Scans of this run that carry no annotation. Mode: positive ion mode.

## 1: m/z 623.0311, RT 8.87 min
158.9418 7
226.9375 7
250.9006 5
269.9271 5
289.9315 6
311.9404 5
331.9445 13
351.9510 11
353.9490 5
373.9533 5
393.9649 21
413.9700 16
415.9692 16
455.9824 14
457.9825 7
475.9891 30
477.9863 50
478.9768 5
540.0035 92
541.0027 8
558.0148 38
559.0190 5
623.0311 100

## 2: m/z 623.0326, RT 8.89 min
158.9400 7
226.9326 8
269.9202 7
274.9185 5
287.9321 7
289.9341 5
290.9177 6
329.9479 5
331.9444 17
333.9475 4
351.9489 12
352.9395 5
353.9483 5
393.9627 26
395.9573 8
413.9735 15
415.9657 12
455.9834 23
457.9774 8
475.9869 17
476.9926 4
477.9882 41
478.9875 8
540.0034 100
540.9998 7
558.0160 32
620.7037 5
623.0307 94

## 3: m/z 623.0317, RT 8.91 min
90.9447 5
158.9422 6
204.9556 5
226.9374 5
245.9199 7
248.9027 5
254.9109 5
269.9235 5
287.9390 4
290.9176 5
291.9300 5
309.9370 4
311.9358 6
329.9483 8
331.9458 14
333.9389 8
351.9536 9
353.9496 11
373.9535 7
393.9601 27
395.9590 4
413.9718 16
414.9588 5
415.9646 18
416.9512 5
455.9823 30
457.9801 9
475.9893 22
477.9880 44
478.9850 5
540.0045 91
541.0075 7
558.0159 34
602.0310 6
620.7043 4
623.0316 100

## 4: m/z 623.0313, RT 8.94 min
125.9646 6
158.9418 7
216.9071 5
226.9363 5
274.9187 5
287.9371 6
289.9324 8
311.9387 7
329.9509 7
331.9472 11
333.9430 5
351.9492 13
391.9669 5
393.9618 21
394.9672 5
413.9678 20
415.9652 19
455.9812 28
457.9820 6
475.9905 24
477.9844 47
540.0036 87
541.0028 8
558.0145 29
559.0200 7
623.0317 100

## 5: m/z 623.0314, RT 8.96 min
125.9650 5
158.9425 5
226.9351 5
248.9683 4
269.9255 5
289.9332 6
309.9391 4
331.9404 10
333.9427 4
349.9572 4
351.9486 8
352.9395 6
353.9520 4
373.9614 4
393.9641 18
395.9603 5
413.9733 14
414.9635 5
415.9649 12
455.9819 22
456.9846 4
457.9788 9
475.9871 22
477.9828 31
478.9889 5
494.0005 4
540.0045 100
541.0052 13
558.0148 35
620.7212 5
623.0301 86

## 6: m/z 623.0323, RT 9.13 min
125.9638 5
269.9243 5
274.9199 4
287.9356 4
289.9305 8
290.9126 5
311.9343 4
329.9498 4
331.9437 11
333.9403 5
351.9527 5
352.9338 4
353.9463 6
393.9648 26
395.9581 5
413.9693 15
415.9677 12
455.9823 20
457.9797 8
475.9910 26
477.9849 41
540.0046 100
541.0039 8
558.0161 30
559.0162 5
623.0312 96

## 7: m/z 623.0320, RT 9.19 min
269.9229 4
274.9201 4
289.9305 6
291.9256 4
329.9487 6
331.9444 11
333.9405 4
351.9514 7
353.9475 5
393.9624 23
413.9702 12
415.9653 14
455.9826 20
457.9782 6
475.9906 18
477.9851 41
478.9782 4
540.0032 100
541.0053 13
558.0155 29
623.0309 91

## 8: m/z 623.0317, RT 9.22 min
226.9343 4
287.9363 5
289.9316 5
331.9446 11
351.9498 7
353.9445 5
393.9640 24
395.9599 5
413.9711 15
415.9652 17
455.9834 19
457.9806 7
475.9893 22
477.9853 37
540.0032 100
541.0072 12
558.0138 34
623.0313 98

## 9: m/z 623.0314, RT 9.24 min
167.9805 4
200.9327 5
226.9327 5
289.9296 6
290.9148 5
311.9383 5
331.9427 14
333.9385 4
351.9534 12
373.9579 5
393.9623 23
395.9636 4
411.9734 4
413.9717 16
415.9672 15
455.9802 24
457.9774 7
475.9899 23
477.9869 42
478.9800 6
540.0041 95
541.0079 13
558.0164 34
602.0164 4
623.0319 100

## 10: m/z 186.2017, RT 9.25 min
74.0613 13
162.9722 4
186.2018 100

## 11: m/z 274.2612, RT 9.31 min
70.0307 4
88.0460 9
100.0448 4
102.0617 6
105.0414 4
106.0562 7
230.1263 5
230.2336 5
254.2345 11
256.2510 21
272.2463 4
274.2608 100

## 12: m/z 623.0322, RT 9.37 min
125.9652 3
247.9171 4
269.9243 4
287.9369 4
289.9301 6
290.9156 4
309.9407 4
311.9367 4
331.9447 10
351.9516 10
352.9356 3
353.9470 5
373.9581 5
391.9699 4
393.9638 23
395.9605 3
413.9703 15
415.9658 10
416.9559 4
455.9829 21
457.9790 6
475.9905 22
477.9851 32
540.0051 100
541.0057 10
558.0159 30
623.0323 84

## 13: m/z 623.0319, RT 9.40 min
269.9242 5
287.9341 5
289.9311 7
290.9156 5
309.9412 4
311.9366 4
329.9468 5
331.9449 12
333.9393 4
351.9512 9
353.9496 4
373.9552 4
393.9623 22
395.9595 5
413.9706 15
415.9653 13
455.9833 19
457.9780 8
475.9899 22
477.9865 39
478.9879 5
540.0040 100
541.0065 9
558.0156 29
623.0312 92

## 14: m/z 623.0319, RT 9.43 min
125.9653 4
269.9237 5
274.9183 4
287.9345 4
289.9311 8
290.9147 4
291.9266 4
311.9355 5
329.9480 4
331.9438 15
333.9397 4
349.9561 4
351.9522 9
353.9474 6
373.9555 4
391.9693 3
393.9642 25
395.9598 4
413.9707 17
415.9664 15
455.9833 19
457.9803 7
475.9897 25
477.9853 39
540.0041 100
541.0071 10
558.0159 33
623.0316 86

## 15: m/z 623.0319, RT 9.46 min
269.9235 5
287.9348 4
289.9311 5
290.9168 4
331.9432 9
351.9508 7
353.9473 7
393.9638 21
413.9704 11
415.9665 15
455.9820 18
457.9800 6
475.9903 23
477.9855 35
540.0042 99
541.0079 11
558.0150 33
623.0323 100

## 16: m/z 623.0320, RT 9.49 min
289.9313 7
291.9258 4
331.9441 13
351.9516 8
353.9475 5
391.9683 4
393.9643 24
413.9715 13
415.9671 14
455.9824 19
457.9789 6
475.9903 22
477.9856 39
540.0045 100
541.0054 10
558.0148 33
623.0319 96

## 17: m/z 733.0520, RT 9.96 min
115.0083 9
130.9755 7
148.9884 6
166.9999 4
377.0078 18
622.0268 25
623.0339 3
644.0115 100
645.0132 13

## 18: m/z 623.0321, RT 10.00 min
289.9309 6
290.9149 4
331.9442 11
351.9503 9
373.9572 4
393.9639 21
413.9702 11
415.9661 13
455.9833 20
457.9798 7
475.9898 21
477.9849 35
540.0042 94
541.0063 10
558.0152 30
623.0313 100

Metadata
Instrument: impact HD
Run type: pooled QC
Project: Human Skin Microbiome Isolates
Tags: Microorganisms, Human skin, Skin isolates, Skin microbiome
